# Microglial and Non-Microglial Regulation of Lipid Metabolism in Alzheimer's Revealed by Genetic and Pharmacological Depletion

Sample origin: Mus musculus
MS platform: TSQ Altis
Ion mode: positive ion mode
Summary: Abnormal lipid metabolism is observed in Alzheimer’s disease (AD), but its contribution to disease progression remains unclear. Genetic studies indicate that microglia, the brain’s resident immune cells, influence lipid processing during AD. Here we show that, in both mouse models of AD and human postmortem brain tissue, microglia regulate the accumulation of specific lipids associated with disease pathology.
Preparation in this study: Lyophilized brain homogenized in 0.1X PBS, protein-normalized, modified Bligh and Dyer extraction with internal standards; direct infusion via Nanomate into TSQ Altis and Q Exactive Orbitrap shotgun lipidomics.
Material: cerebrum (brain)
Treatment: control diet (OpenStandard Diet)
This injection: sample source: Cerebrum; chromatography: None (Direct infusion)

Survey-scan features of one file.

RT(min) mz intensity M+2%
0.08 860.1 1.7e5 -
0.13 866.9 1.4e5 -
0.17 890.3 1.4e5 -
0.22 958.3 1.7e5 -
0.22 578.8 1.2e5 -
0.23 982.9 1.6e5 -
0.25 973.2 1.8e5 -
0.25 935.1 1.7e5 -
0.27 666.0 1.8e5 -
0.27 923.2 1.3e5 -
0.28 684.8 1.3e5 -
0.30 987.2 1.4e5 -
0.32 860.1 1.8e5 -
0.35 626.1 1.7e5 -
0.35 980.1 1.5e5 -
0.38 651.8 1.8e5 -
0.38 887.1 1.6e5 -
0.38 907.1 1.5e5 -
0.42 719.2 1.7e5 -
0.43 981.1 1.9e5 -
0.43 990.4 1.9e5 -
0.48 667.8 1.4e5 -
0.50 861.2 1.9e5 -
0.50 612.8 9.1e4 -
0.53 877.0 1.9e5 -
0.53 665.8 1.7e5 -
0.55 993.6 1.9e5 -
0.60 656.8 1.5e5 -
0.62 851.2 1.7e5 -
0.62 535.6 1.4e5 -
0.63 894.9 1.5e5 -
0.65 864.0 1.9e5 -
0.65 973.2 1.9e5 -
0.65 596.7 1.9e5 -
0.68 685.9 1.7e5 -
0.72 690.8 1.8e5 -
0.73 578.4 1.9e5 -
0.75 960.1 1.7e5 -
0.77 893.2 1.7e5 -
0.78 905.1 1.8e5 -
0.78 907.1 1.7e5 -
0.78 623.7 1.6e5 -
0.80 654.3 1.9e5 -
0.80 643.1 1.8e5 -
0.80 934.9 1.7e5 -
0.80 664.2 1.1e5 -
0.80 665.8 1.1e5 -
0.82 540.6 1.9e5 -
0.87 552.7 1.4e5 -
0.89 626.9 1.8e5 -
0.89 922.2 1.7e5 -
0.90 553.7 1.7e5 -
0.90 592.0 1.6e5 -
0.92 706.2 1.4e5 -
0.92 540.0 1.1e5 -
0.94 609.9 1.5e5 -
0.95 625.8 1.6e5 -
0.99 882.1 1.7e5 -
1.00 991.8 1.9e5 -
1.00 977.6 1.9e5 -
5.02 875.8 1.9e5 -
5.04 987.4 1.7e5 -
5.04 906.2 1.7e5 -
5.04 668.5 1.5e5 -
5.04 893.0 1.4e5 -
5.05 969.4 1.9e5 -
5.05 664.0 1.7e5 -
5.05 977.3 1.7e5 -
5.06 876.1 1.8e5 -
5.06 888.2 1.6e5 -
5.08 873.2 1.8e5 -
5.08 610.7 1.3e5 -
5.12 688.2 1.7e5 -
5.13 878.3 1.7e5 -
5.13 634.2 1.5e5 -
5.14 994.1 1.5e5 -
5.17 635.0 1.9e5 -
5.17 714.2 1.8e5 -
5.18 979.6 1.6e5 -
5.18 627.9 1.4e5 -
5.20 673.8 1.3e5 -
5.21 941.3 1.8e5 -
5.21 685.9 1.2e5 -
5.24 883.1 1.8e5 -
5.25 656.8 1.4e5 -
5.26 672.6 1.9e5 -
5.26 976.8 1.9e5 -
5.28 623.7 1.6e5 -
5.28 628.7 1.6e5 -
5.28 662.9 1.4e5 -
5.28 610.0 1.3e5 -
5.29 676.1 1.9e5 -
5.29 892.2 1.7e5 -
5.32 705.9 1.8e5 -
5.33 882.2 1.9e5 -
5.33 655.7 1.8e5 -
5.34 976.6 1.9e5 -
5.34 928.3 1.8e5 -
5.36 960.5 1.9e5 -
5.37 609.0 1.8e5 -
5.37 648.9 1.8e5 -
5.37 952.1 1.5e5 -
5.40 898.2 1.8e5 -
5.40 626.8 1.2e5 -
5.41 873.8 1.8e5 -
5.41 706.8 1.4e5 -
5.44 927.2 1.6e5 -
5.45 994.1 1.9e5 -
5.45 920.3 1.9e5 -
5.45 621.8 1.8e5 -
5.46 857.3 1.4e5 -
5.48 655.8 1.4e5 -
5.50 620.9 1.9e5 -
5.50 882.2 1.8e5 -
5.53 933.4 1.9e5 -
5.53 892.9 1.5e5 -
5.54 626.9 1.9e5 -
5.57 860.2 1.9e5 -
5.57 856.3 1.9e5 -
5.58 979.2 1.9e5 -
5.58 610.6 1.8e5 -
5.58 715.0 1.6e5 -
5.60 685.9 1.8e5 -
5.60 690.2 1.3e5 -
5.61 962.5 1.8e5 -
5.64 666.3 1.8e5 -
5.65 644.2 1.7e5 -
5.68 959.8 1.9e5 -
5.70 642.7 1.3e5 -
5.72 621.0 1.8e5 -
5.73 861.1 1.9e5 -
5.73 666.6 1.8e5 -
5.73 973.2 1.5e5 -
5.74 909.0 1.9e5 -
5.74 892.2 1.6e5 -
5.74 864.9 1.5e5 -
5.78 600.8 1.3e5 -
5.80 952.1 1.8e5 -
5.80 857.0 1.6e5 -
5.81 964.4 1.9e5 -
5.81 920.2 1.6e5 -
5.82 642.7 1.1e5 -
5.85 706.7 1.9e5 -
5.85 664.9 1.8e5 -
5.88 876.3 1.9e5 -
5.88 868.3 1.6e5 -
5.92 940.5 1.5e5 -
5.93 644.3 1.7e5 -
5.95 648.1 1.5e5 -
5.95 952.9 1.5e5 -
6.03 619.9 1.9e5 -
6.04 635.8 1.8e5 -
6.05 608.5 1.8e5 -
6.07 878.1 1.8e5 -
6.12 864.2 1.8e5 -
6.16 892.8 1.8e5 -
6.16 888.0 1.8e5 -
6.19 978.1 1.9e5 -
6.23 935.5 1.9e5 -
6.24 978.5 1.8e5 -
6.25 872.1 1.9e5 -
6.25 976.1 1.8e5 -
6.25 951.0 1.8e5 -
6.25 860.2 1.5e5 -
6.27 642.0 1.6e5 -
6.29 909.2 1.7e5 -
6.39 863.9 1.8e5 -
6.40 706.0 1.6e5 -
6.41 919.3 1.8e5 -
6.44 666.8 1.7e5 -
6.53 638.2 1.7e5 -
6.57 862.8 1.9e5 -
6.60 979.6 1.8e5 -
6.60 626.8 1.5e5 -
6.61 944.2 1.6e5 -
6.64 642.2 1.5e5 -
6.65 619.7 1.4e5 -
6.68 640.8 9.8e4 -
6.71 990.3 1.9e5 -
6.73 965.3 1.8e5 -
6.75 610.0 1.3e5 -
6.76 649.1 1.9e5 -
6.76 823.9 1.5e5 -
6.81 626.8 1.9e5 -
6.81 852.2 1.8e5 -
6.81 866.1 1.8e5 -
6.81 908.2 1.7e5 -
6.83 639.9 1.6e5 -
6.88 684.1 1.5e5 -
6.89 878.2 1.9e5 -
6.91 954.9 1.7e5 -
